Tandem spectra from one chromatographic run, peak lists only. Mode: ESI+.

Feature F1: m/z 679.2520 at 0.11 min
Peak: 337.0648 / 4
Peak: 337.1039 / 57
Peak: 338.1067 / 7
Peak: 365.1370 / 100
Peak: 366.1396 / 22
Peak: 367.1452 / 4

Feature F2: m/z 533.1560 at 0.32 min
Peak: 191.0396 / 33
Peak: 200.0452 / 29
Peak: 263.0601 / 23
Peak: 272.0671 / 43
Peak: 279.0404 / 17
Peak: 281.0710 / 27
Peak: 321.0496 / 18
Peak: 353.0940 / 45
Peak: 354.1054 / 20
Peak: 362.0983 / 100

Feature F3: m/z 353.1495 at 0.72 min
Peak: 112.9911 / 9
Peak: 133.0175 / 22
Peak: 151.0266 / 13
Peak: 173.0482 / 12
Peak: 189.0434 / 36
Peak: 191.0600 / 78
Peak: 207.0542 / 33
Peak: 209.0695 / 100
Peak: 219.0540 / 95
Peak: 237.0648 / 80

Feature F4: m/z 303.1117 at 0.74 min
Peak: 127.0077 / 17
Peak: 133.0153 / 17
Peak: 151.0380 / 11
Peak: 157.0853 / 44
Peak: 169.0177 / 26
Peak: 187.0278 / 81
Peak: 205.0393 / 100
Peak: 209.0700 / 28
Peak: 275.9917 / 12
Peak: 303.1125 / 12

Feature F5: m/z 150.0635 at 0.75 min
Peak: 77.0385 / 21
Peak: 95.0490 / 35
Peak: 105.0346 / 100
Peak: 106.0366 / 4
Peak: 115.0073 / 2

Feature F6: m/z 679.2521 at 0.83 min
Peak: 337.1063 / 51
Peak: 338.1090 / 9
Peak: 365.1369 / 100
Peak: 366.1397 / 21
Peak: 367.1402 / 4

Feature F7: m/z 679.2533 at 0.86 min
Peak: 139.0360 / 2
Peak: 337.1050 / 52
Peak: 338.1083 / 10
Peak: 365.1366 / 100
Peak: 366.1384 / 27
Peak: 367.1422 / 3

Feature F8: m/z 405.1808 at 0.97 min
Peak: 181.0527 / 6
Peak: 199.0651 / 40
Peak: 217.0751 / 100
Peak: 218.0787 / 10
Peak: 227.0597 / 8
Peak: 235.0859 / 26
Peak: 245.0701 / 77
Peak: 246.0746 / 7
Peak: 263.0811 / 39
Peak: 264.0849 / 5

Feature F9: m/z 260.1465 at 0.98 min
Peak: 118.0470 / 25
Peak: 125.0963 / 11
Peak: 127.0515 / 20
Peak: 144.0624 / 19
Peak: 162.0814 / 12
Peak: 171.0861 / 100
Peak: 180.0911 / 49
Peak: 199.0645 / 24
Peak: 217.0755 / 60
Peak: 235.0844 / 9

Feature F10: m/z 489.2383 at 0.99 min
Peak: 187.0293 / 14
Peak: 199.0649 / 7
Peak: 205.0388 / 25
Peak: 217.0750 / 16
Peak: 223.0491 / 6
Peak: 235.0869 / 6
Peak: 311.1178 / 33
Peak: 312.1239 / 6
Peak: 329.1281 / 100
Peak: 330.1308 / 18

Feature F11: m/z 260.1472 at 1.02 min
Peak: 118.0468 / 27
Peak: 125.0962 / 11
Peak: 127.0513 / 22
Peak: 144.0618 / 17
Peak: 162.0816 / 11
Peak: 171.0860 / 100
Peak: 180.0920 / 57
Peak: 199.0646 / 28
Peak: 217.0749 / 51
Peak: 235.0874 / 15

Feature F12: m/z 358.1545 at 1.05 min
Peak: 105.0336 / 47
Peak: 163.0767 / 45
Peak: 181.0544 / 7
Peak: 199.0641 / 29
Peak: 217.0751 / 100
Peak: 218.0791 / 7
Peak: 227.0588 / 8
Peak: 235.0858 / 29
Peak: 245.0702 / 51
Peak: 263.0819 / 17

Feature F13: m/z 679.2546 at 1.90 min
Peak: 337.1061 / 47
Peak: 338.1105 / 8
Peak: 339.1087 / 2
Peak: 365.1380 / 100
Peak: 366.1415 / 24
Peak: 467.1909 / 2
Peak: 513.1464 / 3

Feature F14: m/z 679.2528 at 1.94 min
Peak: 337.1059 / 53
Peak: 338.1065 / 11
Peak: 365.1376 / 100
Peak: 366.1404 / 25
Peak: 367.1447 / 4
Peak: 513.1553 / 2

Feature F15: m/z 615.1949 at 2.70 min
Peak: 167.0719 / 3
Peak: 299.1495 / 2
Peak: 301.0762 / 13
Peak: 337.0341 / 2
Peak: 337.1079 / 100
Peak: 338.1116 / 19
Peak: 339.1158 / 3
Peak: 409.1889 / 4

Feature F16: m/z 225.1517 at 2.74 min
Peak: 77.0388 / 8
Peak: 95.0595 / 14
Peak: 96.0694 / 20
Peak: 109.0765 / 11
Peak: 111.0922 / 12
Peak: 167.0720 / 7
Peak: 179.1570 / 44
Peak: 181.0547 / 7
Peak: 207.1511 / 100
Peak: 208.1558 / 18

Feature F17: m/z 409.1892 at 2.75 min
Peak: 106.0298 / 15
Peak: 109.0293 / 21
Peak: 124.0396 / 39
Peak: 141.0564 / 9
Peak: 149.0610 / 7
Peak: 268.0844 / 30
Peak: 391.1975 / 69
Peak: 392.2035 / 13
Peak: 407.1941 / 13
Peak: 409.1917 / 100

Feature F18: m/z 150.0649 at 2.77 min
Peak: 77.0393 / 28
Peak: 78.0427 / 3
Peak: 91.0563 / 3
Peak: 93.0593 / 3
Peak: 95.0498 / 30
Peak: 105.0358 / 100
Peak: 106.0383 / 12

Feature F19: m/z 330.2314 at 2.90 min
Peak: 81.0704 / 2
Peak: 105.0346 / 24
Peak: 116.1083 / 19
Peak: 123.1181 / 6
Peak: 137.0613 / 3
Peak: 142.1255 / 2
Peak: 149.0615 / 100
Peak: 150.0651 / 8
Peak: 330.2305 / 3

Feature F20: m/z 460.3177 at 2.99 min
Peak: 133.0876 / 18
Peak: 213.0484 / 15
Peak: 231.0570 / 42
Peak: 247.0899 / 31
Peak: 249.0682 / 63
Peak: 287.0852 / 42
Peak: 305.0949 / 100
Peak: 306.0990 / 12
Peak: 440.1827 / 12
Peak: 458.1933 / 23

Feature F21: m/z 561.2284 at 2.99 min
Peak: 213.0466 / 11
Peak: 231.0573 / 39
Peak: 232.0600 / 4
Peak: 249.0682 / 76
Peak: 250.0710 / 6
Peak: 337.1097 / 5
Peak: 387.1378 / 100
Peak: 388.1408 / 18
Peak: 389.1456 / 4
Peak: 405.1481 / 5

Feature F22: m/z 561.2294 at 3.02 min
Peak: 167.0732 / 11
Peak: 213.0471 / 11
Peak: 231.0573 / 44
Peak: 249.0686 / 92
Peak: 250.0732 / 8
Peak: 337.1089 / 41
Peak: 338.1151 / 6
Peak: 387.1382 / 100
Peak: 388.1410 / 18
Peak: 405.1468 / 5

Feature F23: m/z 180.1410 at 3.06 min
Peak: 91.0553 / 2
Peak: 118.0658 / 2
Peak: 119.0743 / 2
Peak: 120.0821 / 24
Peak: 148.1142 / 100
Peak: 149.1171 / 10
Peak: 163.1373 / 3

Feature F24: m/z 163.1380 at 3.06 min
Peak: 91.0549 / 11
Peak: 105.0356 / 11
Peak: 118.0669 / 7
Peak: 119.0720 / 6
Peak: 120.0826 / 100
Peak: 121.0863 / 5
Peak: 133.0887 / 5
Peak: 135.1048 / 8
Peak: 148.1147 / 78
Peak: 149.1179 / 7

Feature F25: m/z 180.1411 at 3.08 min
Peak: 118.0672 / 2
Peak: 119.0742 / 2
Peak: 120.0821 / 28
Peak: 121.0855 / 2
Peak: 136.0760 / 3
Peak: 148.1145 / 100
Peak: 149.1164 / 10
Peak: 163.1378 / 3

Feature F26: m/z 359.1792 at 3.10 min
Peak: 105.0346 / 73
Peak: 137.0621 / 13
Peak: 163.0779 / 100
Peak: 163.1395 / 13
Peak: 181.0560 / 14
Peak: 199.0680 / 34
Peak: 215.0633 / 26
Peak: 217.0779 / 85
Peak: 233.0731 / 40
Peak: 235.0882 / 97

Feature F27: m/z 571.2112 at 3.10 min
Peak: 167.0737 / 10
Peak: 181.0519 / 100
Peak: 181.0877 / 4
Peak: 182.0560 / 11
Peak: 199.0611 / 10
Peak: 249.1161 / 4
Peak: 337.1114 / 13
Peak: 365.1409 / 22
Peak: 366.1412 / 5
Peak: 569.2885 / 5

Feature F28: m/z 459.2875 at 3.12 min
Peak: 87.0467 / 6
Peak: 89.0610 / 100
Peak: 133.0881 / 94
Peak: 137.0617 / 16
Peak: 149.0620 / 6
Peak: 177.1159 / 17
Peak: 249.1175 / 17
Peak: 271.0998 / 4
Peak: 285.1154 / 5
Peak: 353.1386 / 4

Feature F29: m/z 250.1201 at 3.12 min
Peak: 128.0640 / 40
Peak: 129.0710 / 81
Peak: 141.0719 / 59
Peak: 144.0592 / 50
Peak: 157.0676 / 58
Peak: 159.0830 / 100
Peak: 170.0756 / 51
Peak: 187.0785 / 42
Peak: 203.0735 / 51
Peak: 204.0808 / 57

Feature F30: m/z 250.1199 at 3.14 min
Peak: 128.0639 / 44
Peak: 129.0714 / 83
Peak: 131.0874 / 46
Peak: 141.0722 / 60
Peak: 144.0590 / 57
Peak: 157.0677 / 49
Peak: 159.0832 / 100
Peak: 170.0754 / 55
Peak: 203.0742 / 44
Peak: 204.0814 / 58

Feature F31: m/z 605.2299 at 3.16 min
Peak: 167.0728 / 6
Peak: 249.1167 / 17
Peak: 250.1183 / 4
Peak: 251.1242 / 3
Peak: 291.1246 / 8
Peak: 337.1108 / 4
Peak: 365.1415 / 5
Peak: 445.1889 / 5
Peak: 495.1643 / 6
Peak: 605.2301 / 100

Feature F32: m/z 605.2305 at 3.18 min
Peak: 163.0769 / 7
Peak: 167.0727 / 8
Peak: 249.1159 / 9
Peak: 267.1606 / 11
Peak: 291.1243 / 85
Peak: 292.1288 / 17
Peak: 337.1109 / 19
Peak: 365.1422 / 28
Peak: 445.1888 / 14
Peak: 605.2293 / 100

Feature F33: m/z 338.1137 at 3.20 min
Peak: 121.0654 / 26
Peak: 123.0436 / 24
Peak: 137.0620 / 31
Peak: 163.0774 / 28
Peak: 215.0218 / 30
Peak: 232.0730 / 25
Peak: 234.0894 / 56
Peak: 259.0193 / 25
Peak: 323.1977 / 55
Peak: 338.1149 / 100

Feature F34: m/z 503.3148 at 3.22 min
Peak: 87.0462 / 13
Peak: 89.0609 / 100
Peak: 90.0627 / 7
Peak: 133.0877 / 91
Peak: 134.0926 / 8
Peak: 177.1160 / 27
Peak: 181.0515 / 7
Peak: 221.1433 / 7
Peak: 241.1070 / 7
Peak: 265.1456 / 9

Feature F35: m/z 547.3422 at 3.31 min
Peak: 89.0610 / 65
Peak: 131.0731 / 7
Peak: 133.0886 / 100
Peak: 177.1157 / 28
Peak: 181.0536 / 11
Peak: 249.1182 / 11
Peak: 285.1339 / 9
Peak: 307.1572 / 10
Peak: 337.1119 / 30
Peak: 338.1154 / 6

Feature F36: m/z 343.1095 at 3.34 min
Peak: 105.0352 / 32
Peak: 137.0621 / 4
Peak: 140.0492 / 10
Peak: 153.0570 / 8
Peak: 163.0782 / 38
Peak: 164.0809 / 5
Peak: 171.0692 / 5
Peak: 181.0533 / 100
Peak: 182.0551 / 8
Peak: 341.1991 / 4

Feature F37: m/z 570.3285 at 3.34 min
Peak: 137.0620 / 6
Peak: 167.0738 / 7
Peak: 181.0530 / 11
Peak: 249.1175 / 56
Peak: 250.1217 / 13
Peak: 267.1608 / 27
Peak: 301.1410 / 10
Peak: 323.1529 / 13
Peak: 329.1362 / 14
Peak: 570.3298 / 100

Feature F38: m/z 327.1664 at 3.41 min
Peak: 131.0512 / 16
Peak: 133.0666 / 16
Peak: 137.0625 / 100
Peak: 151.0782 / 14
Peak: 163.0789 / 27
Peak: 229.0799 / 11
Peak: 247.0905 / 19
Peak: 283.1276 / 13
Peak: 301.1392 / 18
Peak: 325.2058 / 13

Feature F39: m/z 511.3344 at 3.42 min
Peak: 181.0532 / 16
Peak: 182.0565 / 2
Peak: 267.1625 / 100
Peak: 268.1655 / 16
Peak: 509.2654 / 2

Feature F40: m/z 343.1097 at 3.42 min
Peak: 103.0558 / 6
Peak: 105.0355 / 27
Peak: 122.0376 / 6
Peak: 131.0527 / 8
Peak: 133.0677 / 7
Peak: 135.0823 / 9
Peak: 137.0623 / 100
Peak: 138.0651 / 5
Peak: 163.0787 / 35
Peak: 181.0532 / 31

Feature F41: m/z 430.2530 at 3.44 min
Peak: 102.0929 / 6
Peak: 115.0417 / 14
Peak: 123.1190 / 13
Peak: 159.0687 / 29
Peak: 216.1280 / 100
Peak: 217.1323 / 10
Peak: 242.1446 / 5
Peak: 263.0840 / 5
Peak: 319.1127 / 6
Peak: 430.2523 / 9

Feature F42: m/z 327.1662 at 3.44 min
Peak: 105.0715 / 13
Peak: 131.0512 / 18
Peak: 135.0815 / 19
Peak: 137.0623 / 100
Peak: 163.0789 / 31
Peak: 203.0636 / 14
Peak: 301.1401 / 25
Peak: 307.2071 / 14
Peak: 325.1707 / 14
Peak: 325.2129 / 58

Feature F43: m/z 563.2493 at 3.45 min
Peak: 245.0756 / 12
Peak: 247.0999 / 16
Peak: 263.0844 / 27
Peak: 267.1633 / 20
Peak: 301.1023 / 40
Peak: 319.1131 / 100
Peak: 320.1158 / 20
Peak: 321.1356 / 8
Peak: 337.1111 / 14
Peak: 563.2524 / 8

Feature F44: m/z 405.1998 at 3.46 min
Peak: 107.0507 / 4
Peak: 131.0517 / 4
Peak: 133.0671 / 3
Peak: 161.0637 / 10
Peak: 163.0790 / 8
Peak: 167.0740 / 100
Peak: 168.0775 / 10
Peak: 181.0900 / 4
Peak: 193.0896 / 11
Peak: 219.1068 / 3

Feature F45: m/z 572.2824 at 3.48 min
Peak: 163.0790 / 13
Peak: 167.0740 / 100
Peak: 168.0776 / 10
Peak: 181.0898 / 7
Peak: 193.0901 / 18
Peak: 233.1223 / 5
Peak: 237.1166 / 5
Peak: 355.1627 / 12
Peak: 387.1887 / 12
Peak: 405.1996 / 13

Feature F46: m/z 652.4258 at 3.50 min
Peak: 89.0614 / 13
Peak: 133.0885 / 21
Peak: 177.1166 / 8
Peak: 307.1578 / 6
Peak: 337.1121 / 100
Peak: 337.1723 / 2
Peak: 338.1166 / 18
Peak: 339.1174 / 4
Peak: 635.3979 / 5
Peak: 652.4241 / 3

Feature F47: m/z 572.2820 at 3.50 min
Peak: 151.0421 / 51
Peak: 163.0788 / 14
Peak: 167.0740 / 100
Peak: 168.0774 / 13
Peak: 193.0899 / 27
Peak: 245.0751 / 35
Peak: 263.0854 / 62
Peak: 387.1877 / 13
Peak: 405.2017 / 15
Peak: 415.1734 / 62

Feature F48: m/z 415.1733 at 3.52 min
Peak: 189.0479 / 4
Peak: 205.0917 / 3
Peak: 209.0538 / 5
Peak: 227.0643 / 29
Peak: 245.0754 / 89
Peak: 246.0784 / 9
Peak: 263.0862 / 100
Peak: 264.0897 / 9
Peak: 281.0978 / 6
Peak: 415.1738 / 7

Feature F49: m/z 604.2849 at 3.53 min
Peak: 227.0644 / 6
Peak: 245.0753 / 23
Peak: 246.0787 / 2
Peak: 263.0863 / 54
Peak: 264.0891 / 6
Peak: 281.0969 / 4
Peak: 415.1733 / 100
Peak: 416.1768 / 20
Peak: 417.1774 / 4
Peak: 433.1839 / 5

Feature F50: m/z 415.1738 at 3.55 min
Peak: 189.0475 / 4
Peak: 209.0535 / 4
Peak: 227.0645 / 28
Peak: 228.0675 / 3
Peak: 245.0753 / 94
Peak: 246.0790 / 8
Peak: 263.0865 / 100
Peak: 264.0892 / 10
Peak: 281.0969 / 7
Peak: 415.1747 / 6

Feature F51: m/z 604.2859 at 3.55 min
Peak: 227.0649 / 7
Peak: 245.0755 / 25
Peak: 246.0793 / 3
Peak: 263.0864 / 63
Peak: 264.0896 / 6
Peak: 281.0973 / 5
Peak: 415.1736 / 100
Peak: 416.1769 / 21
Peak: 417.1778 / 4
Peak: 433.1839 / 5

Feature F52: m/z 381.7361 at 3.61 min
Peak: 89.0615 / 94
Peak: 133.0882 / 100
Peak: 161.0682 / 37
Peak: 177.1157 / 67
Peak: 218.1050 / 34
Peak: 233.0722 / 40
Peak: 251.0844 / 62
Peak: 277.1027 / 66
Peak: 359.1937 / 46
Peak: 379.2180 / 46

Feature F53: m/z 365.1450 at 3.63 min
Peak: 93.0723 / 6
Peak: 105.0345 / 9
Peak: 149.0646 / 6
Peak: 167.0751 / 14
Peak: 219.0857 / 11
Peak: 233.0993 / 21
Peak: 345.1893 / 43
Peak: 346.1948 / 6
Peak: 363.1994 / 100
Peak: 365.1472 / 39

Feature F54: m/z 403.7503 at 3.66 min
Peak: 89.0619 / 100
Peak: 133.0893 / 78
Peak: 177.1159 / 34
Peak: 207.0603 / 21
Peak: 233.0744 / 15
Peak: 240.1177 / 20
Peak: 251.0867 / 25
Peak: 277.1022 / 32
Peak: 381.2071 / 38
Peak: 381.7107 / 15

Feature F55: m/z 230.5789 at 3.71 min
Peak: 77.0412 / 7
Peak: 95.0520 / 10
Peak: 105.0366 / 100
Peak: 106.0394 / 11
Peak: 149.0640 / 60
Peak: 150.0674 / 10
Peak: 160.9958 / 9
Peak: 179.0072 / 21
Peak: 197.0184 / 38
Peak: 215.0294 / 56

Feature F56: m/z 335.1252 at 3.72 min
Peak: 105.0364 / 91
Peak: 149.0642 / 20
Peak: 163.0324 / 20
Peak: 179.0071 / 22
Peak: 197.0182 / 39
Peak: 207.0605 / 16
Peak: 215.0291 / 62
Peak: 230.0773 / 100
Peak: 267.0623 / 37
Peak: 285.0733 / 53

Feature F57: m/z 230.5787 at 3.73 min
Peak: 77.0409 / 7
Peak: 95.0514 / 11
Peak: 105.0367 / 100
Peak: 106.0399 / 10
Peak: 149.0641 / 52
Peak: 150.0677 / 9
Peak: 160.9957 / 9
Peak: 179.0071 / 22
Peak: 197.0178 / 38
Peak: 215.0291 / 62

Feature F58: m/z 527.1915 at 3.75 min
Peak: 140.0514 / 2
Peak: 153.0591 / 9
Peak: 154.0658 / 3
Peak: 155.0747 / 4
Peak: 181.0550 / 100
Peak: 182.0583 / 10
Peak: 185.0865 / 20
Peak: 199.0657 / 5
Peak: 325.1021 / 6
Peak: 343.1131 / 3

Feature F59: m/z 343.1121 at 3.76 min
Peak: 105.0361 / 100
Peak: 140.0500 / 15
Peak: 149.0641 / 28
Peak: 150.9896 / 9
Peak: 153.0602 / 8
Peak: 163.0800 / 55
Peak: 181.0550 / 91
Peak: 182.0582 / 9
Peak: 239.0070 / 11
Peak: 283.0356 / 30

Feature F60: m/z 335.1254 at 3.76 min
Peak: 105.0364 / 98
Peak: 149.0642 / 32
Peak: 163.0321 / 23
Peak: 179.0075 / 24
Peak: 181.0440 / 19
Peak: 197.0178 / 42
Peak: 215.0291 / 65
Peak: 230.0767 / 100
Peak: 267.0616 / 37
Peak: 285.0723 / 54

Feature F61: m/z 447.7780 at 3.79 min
Peak: 89.0620 / 64
Peak: 133.0893 / 100
Peak: 144.0803 / 20
Peak: 149.0639 / 32
Peak: 177.1168 / 46
Peak: 181.0531 / 20
Peak: 233.0854 / 79
Peak: 234.0876 / 47
Peak: 235.0912 / 35
Peak: 251.0836 / 21

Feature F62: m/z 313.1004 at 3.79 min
Peak: 105.0366 / 39
Peak: 106.0391 / 3
Peak: 149.0638 / 100
Peak: 150.0680 / 6
Peak: 151.0435 / 13
Peak: 215.0289 / 3

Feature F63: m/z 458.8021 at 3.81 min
Peak: 87.0472 / 14
Peak: 89.0618 / 100
Peak: 102.0701 / 23
Peak: 124.0857 / 16
Peak: 133.0895 / 92
Peak: 149.0636 / 12
Peak: 177.1174 / 38
Peak: 233.0843 / 60
Peak: 249.1529 / 12
Peak: 251.1683 / 38

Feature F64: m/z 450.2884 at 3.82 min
Peak: 73.0301 / 20
Peak: 80.0561 / 18
Peak: 87.0470 / 17
Peak: 89.0619 / 91
Peak: 102.0703 / 30
Peak: 124.0847 / 18
Peak: 133.0894 / 100
Peak: 177.1183 / 31
Peak: 233.0852 / 27
Peak: 447.2456 / 17

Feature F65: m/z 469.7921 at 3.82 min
Peak: 89.0619 / 81
Peak: 133.0896 / 100
Peak: 144.0813 / 27
Peak: 177.1173 / 50
Peak: 221.1436 / 14
Peak: 233.0815 / 13
Peak: 261.1177 / 15
Peak: 277.1024 / 13
Peak: 447.2484 / 13
Peak: 467.2766 / 19

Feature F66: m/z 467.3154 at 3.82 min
Peak: 89.0618 / 76
Peak: 102.0710 / 16
Peak: 124.0839 / 21
Peak: 133.0898 / 100
Peak: 144.0816 / 19
Peak: 155.1027 / 13
Peak: 177.1167 / 39
Peak: 447.2486 / 15
Peak: 465.2589 / 16
Peak: 465.2918 / 13

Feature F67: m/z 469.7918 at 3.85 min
Peak: 89.0622 / 88
Peak: 102.0700 / 21
Peak: 133.0901 / 100
Peak: 149.0646 / 21
Peak: 177.1178 / 32
Peak: 233.0866 / 18
Peak: 261.1163 / 20
Peak: 285.0741 / 16
Peak: 467.2716 / 52
Peak: 468.2765 / 22

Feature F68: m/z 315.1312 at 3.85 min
Peak: 92.0519 / 4
Peak: 105.0361 / 35
Peak: 108.0472 / 6
Peak: 149.0638 / 100
Peak: 150.0671 / 7
Peak: 156.0813 / 18
Peak: 157.0820 / 5
Peak: 158.0130 / 7
Peak: 245.1107 / 3
Peak: 313.0871 / 3

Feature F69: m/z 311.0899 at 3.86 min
Peak: 92.0516 / 22
Peak: 108.0471 / 39
Peak: 154.0654 / 11
Peak: 155.0731 / 8
Peak: 156.0158 / 40
Peak: 156.0813 / 100
Peak: 173.0631 / 8
Peak: 218.0291 / 8
Peak: 245.1105 / 13
Peak: 311.0899 / 18

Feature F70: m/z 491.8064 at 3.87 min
Peak: 89.0621 / 99
Peak: 102.0704 / 18
Peak: 124.0838 / 17
Peak: 133.0897 / 100
Peak: 144.0805 / 26
Peak: 155.1044 / 14
Peak: 177.1174 / 73
Peak: 221.1454 / 21
Peak: 233.0852 / 13
Peak: 285.0737 / 12

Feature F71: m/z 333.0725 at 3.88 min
Peak: 105.0363 / 26
Peak: 106.0391 / 2
Peak: 149.0641 / 100
Peak: 150.0677 / 9
Peak: 179.0054 / 3
Peak: 181.0521 / 3
Peak: 197.0179 / 6
Peak: 215.0291 / 8
Peak: 333.0741 / 2

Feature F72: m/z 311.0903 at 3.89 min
Peak: 92.0519 / 22
Peak: 108.0471 / 38
Peak: 154.0658 / 11
Peak: 155.0732 / 8
Peak: 156.0159 / 39
Peak: 156.0815 / 100
Peak: 173.0637 / 8
Peak: 218.0295 / 7
Peak: 245.1109 / 11
Peak: 311.0901 / 16

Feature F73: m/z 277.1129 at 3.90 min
Peak: 105.0363 / 7
Peak: 133.1042 / 5
Peak: 145.1030 / 5
Peak: 162.0968 / 5
Peak: 197.0207 / 5
Peak: 211.0811 / 15
Peak: 215.0294 / 6
Peak: 225.0979 / 16
Peak: 237.0976 / 8
Peak: 277.1137 / 100

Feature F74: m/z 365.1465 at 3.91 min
Peak: 105.0358 / 26
Peak: 149.0641 / 20
Peak: 179.0057 / 25
Peak: 197.0182 / 41
Peak: 215.0287 / 100
Peak: 251.1334 / 31
Peak: 267.0617 / 18
Peak: 349.2085 / 19
Peak: 363.1934 / 18
Peak: 365.1489 / 62

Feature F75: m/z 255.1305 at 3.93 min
Peak: 77.0406 / 3
Peak: 95.0509 / 4
Peak: 95.0876 / 2
Peak: 105.0365 / 73
Peak: 106.0395 / 5
Peak: 121.0316 / 12
Peak: 123.0836 / 3
Peak: 149.0639 / 100
Peak: 150.0684 / 6
Peak: 151.0795 / 3

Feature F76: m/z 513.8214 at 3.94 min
Peak: 89.0620 / 83
Peak: 109.1044 / 20
Peak: 133.0901 / 100
Peak: 135.1212 / 28
Peak: 175.1536 / 21
Peak: 177.1177 / 55
Peak: 193.1638 / 29
Peak: 211.1755 / 34
Peak: 233.0837 / 25
Peak: 305.1469 / 24

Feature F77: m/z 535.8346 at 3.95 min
Peak: 89.0621 / 61
Peak: 102.0711 / 13
Peak: 124.0838 / 12
Peak: 133.0900 / 100
Peak: 134.0928 / 9
Peak: 144.0817 / 23
Peak: 155.1043 / 9
Peak: 166.0958 / 15
Peak: 177.1173 / 45
Peak: 221.1440 / 13

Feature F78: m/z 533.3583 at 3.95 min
Peak: 89.0622 / 62
Peak: 102.0704 / 9
Peak: 124.0857 / 11
Peak: 133.0896 / 100
Peak: 144.0819 / 17
Peak: 155.1050 / 11
Peak: 166.0955 / 11
Peak: 177.1181 / 45
Peak: 188.1111 / 6
Peak: 221.1456 / 12

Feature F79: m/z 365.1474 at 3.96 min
Peak: 174.0790 / 40
Peak: 179.0052 / 35
Peak: 215.0311 / 60
Peak: 251.0897 / 40
Peak: 277.1048 / 33
Peak: 347.1973 / 36
Peak: 349.2121 / 32
Peak: 363.1910 / 62
Peak: 363.2263 / 54
Peak: 365.1480 / 100

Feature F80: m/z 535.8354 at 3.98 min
Peak: 80.0576 / 13
Peak: 89.0620 / 71
Peak: 102.0707 / 20
Peak: 124.0844 / 15
Peak: 133.0903 / 100
Peak: 144.0808 / 15
Peak: 177.1168 / 39
Peak: 277.1036 / 11
Peak: 325.1358 / 24
Peak: 337.1152 / 12

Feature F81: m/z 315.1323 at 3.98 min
Peak: 105.0368 / 38
Peak: 106.0396 / 3
Peak: 149.0643 / 100
Peak: 150.0685 / 11

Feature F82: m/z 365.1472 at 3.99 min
Peak: 105.0369 / 23
Peak: 123.0822 / 17
Peak: 197.0198 / 20
Peak: 215.0294 / 30
Peak: 317.1028 / 21
Peak: 347.1963 / 18
Peak: 349.2093 / 28
Peak: 363.1900 / 53
Peak: 363.2247 / 100
Peak: 365.1484 / 79

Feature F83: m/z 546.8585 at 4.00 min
Peak: 89.0619 / 24
Peak: 102.0709 / 7
Peak: 124.0851 / 6
Peak: 133.0899 / 31
Peak: 144.0822 / 3
Peak: 155.1047 / 4
Peak: 177.1173 / 17
Peak: 233.0844 / 19
Peak: 337.1151 / 100
Peak: 338.1196 / 20

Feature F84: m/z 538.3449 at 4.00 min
Peak: 80.0560 / 14
Peak: 89.0624 / 74
Peak: 102.0705 / 24
Peak: 124.0844 / 36
Peak: 133.0891 / 100
Peak: 177.1169 / 33
Peak: 261.1090 / 26
Peak: 325.1392 / 21
Peak: 337.1141 / 16
Peak: 535.3063 / 24

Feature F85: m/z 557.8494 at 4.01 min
Peak: 89.0622 / 64
Peak: 102.0717 / 14
Peak: 133.0898 / 100
Peak: 144.0817 / 26
Peak: 151.0433 / 16
Peak: 166.0952 / 13
Peak: 177.1183 / 46
Peak: 221.1439 / 16
Peak: 259.0925 / 12
Peak: 277.1035 / 17

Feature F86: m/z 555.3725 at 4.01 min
Peak: 89.0626 / 72
Peak: 102.0714 / 15
Peak: 133.0900 / 100
Peak: 144.0816 / 15
Peak: 149.0638 / 15
Peak: 151.0441 / 20
Peak: 177.1185 / 50
Peak: 259.0915 / 15
Peak: 277.1044 / 22
Peak: 553.3184 / 27

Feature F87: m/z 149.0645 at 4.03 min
Peak: 77.0409 / 20
Peak: 95.0517 / 39
Peak: 105.0384 / 100
Peak: 106.0400 / 12
Peak: 149.0639 / 17

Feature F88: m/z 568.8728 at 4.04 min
Peak: 87.0462 / 8
Peak: 89.0623 / 57
Peak: 102.0706 / 12
Peak: 124.0836 / 13
Peak: 133.0902 / 100
Peak: 144.0808 / 10
Peak: 155.1064 / 10
Peak: 177.1185 / 40
Peak: 221.1462 / 8
Peak: 567.3291 / 11

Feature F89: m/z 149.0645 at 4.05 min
Peak: 77.0413 / 26
Peak: 95.0522 / 33
Peak: 96.0546 / 4
Peak: 105.0379 / 100
Peak: 106.0413 / 9
Peak: 149.0637 / 16

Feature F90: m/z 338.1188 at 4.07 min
Peak: 99.0463 / 29
Peak: 105.0359 / 48
Peak: 135.0845 / 36
Peak: 153.0971 / 45
Peak: 159.1226 / 34
Peak: 215.0297 / 73
Peak: 267.0606 / 30
Peak: 335.1910 / 42
Peak: 336.2009 / 58
Peak: 338.1202 / 100

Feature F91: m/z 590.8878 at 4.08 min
Peak: 87.0452 / 8
Peak: 89.0618 / 62
Peak: 102.0714 / 18
Peak: 124.0851 / 16
Peak: 133.0904 / 100
Peak: 144.0814 / 10
Peak: 155.1041 / 10
Peak: 177.1180 / 37
Peak: 221.1454 / 8
Peak: 337.1134 / 8

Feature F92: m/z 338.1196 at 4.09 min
Peak: 105.0342 / 21
Peak: 119.0887 / 24
Peak: 179.0091 / 21
Peak: 183.1082 / 23
Peak: 197.0188 / 34
Peak: 215.0309 / 51
Peak: 279.1642 / 20
Peak: 285.0750 / 34
Peak: 320.1916 / 19
Peak: 338.1205 / 100

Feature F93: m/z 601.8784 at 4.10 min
Peak: 80.0574 / 11
Peak: 87.0463 / 17
Peak: 89.0623 / 72
Peak: 102.0706 / 21
Peak: 124.0853 / 17
Peak: 133.0900 / 100
Peak: 146.0985 / 10
Peak: 177.1189 / 43
Peak: 221.1433 / 11
Peak: 407.0733 / 12

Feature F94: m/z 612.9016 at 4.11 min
Peak: 87.0463 / 12
Peak: 89.0625 / 62
Peak: 102.0708 / 15
Peak: 124.0850 / 15
Peak: 133.0907 / 100
Peak: 155.1059 / 14
Peak: 177.1184 / 46
Peak: 181.0550 / 20
Peak: 221.1462 / 19
Peak: 611.3574 / 17

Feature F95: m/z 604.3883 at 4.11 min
Peak: 80.0581 / 12
Peak: 89.0619 / 53
Peak: 102.0706 / 29
Peak: 124.0856 / 23
Peak: 133.0903 / 100
Peak: 146.0997 / 10
Peak: 177.1176 / 25
Peak: 291.1647 / 16
Peak: 337.1126 / 14
Peak: 601.3520 / 12

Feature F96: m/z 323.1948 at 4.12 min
Peak: 105.0360 / 6
Peak: 109.0683 / 11
Peak: 121.1071 / 8
Peak: 123.0838 / 13
Peak: 221.1242 / 13
Peak: 249.1553 / 14
Peak: 305.1850 / 11
Peak: 321.1371 / 9
Peak: 321.1766 / 16
Peak: 323.1950 / 100

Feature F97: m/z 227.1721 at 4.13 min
Peak: 79.0579 / 8
Peak: 95.0523 / 15
Peak: 95.0885 / 14
Peak: 105.0370 / 100
Peak: 133.1039 / 10
Peak: 135.1218 / 18
Peak: 145.1041 / 20
Peak: 149.0651 / 77
Peak: 163.1178 / 12
Peak: 197.0193 / 9

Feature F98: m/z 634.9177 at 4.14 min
Peak: 89.0628 / 47
Peak: 124.0856 / 15
Peak: 133.0905 / 100
Peak: 144.0820 / 13
Peak: 155.1061 / 13
Peak: 166.0969 / 10
Peak: 177.1190 / 35
Peak: 221.1465 / 14
Peak: 557.2389 / 8
Peak: 633.3624 / 12

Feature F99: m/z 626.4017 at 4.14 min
Peak: 89.0623 / 8
Peak: 133.0917 / 10
Peak: 177.1195 / 4
Peak: 479.0084 / 4
Peak: 540.0257 / 3
Peak: 541.0292 / 10
Peak: 559.0357 / 4
Peak: 622.0519 / 4
Peak: 623.0543 / 100
Peak: 624.0565 / 25

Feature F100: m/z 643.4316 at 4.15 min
Peak: 89.0633 / 71
Peak: 102.0730 / 13
Peak: 133.0904 / 100
Peak: 144.0819 / 31
Peak: 149.0648 / 35
Peak: 155.1052 / 14
Peak: 177.1192 / 61
Peak: 188.1095 / 16
Peak: 221.1466 / 19
Peak: 415.1758 / 16

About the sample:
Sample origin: Homo sapiens
MS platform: maXis
Preparation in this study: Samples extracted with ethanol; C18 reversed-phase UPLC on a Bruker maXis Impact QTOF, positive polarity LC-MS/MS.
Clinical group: healthy late preterm infant
Method: C18 RP-UPLC maXis Impact positive mode
Material: oral cavity swab
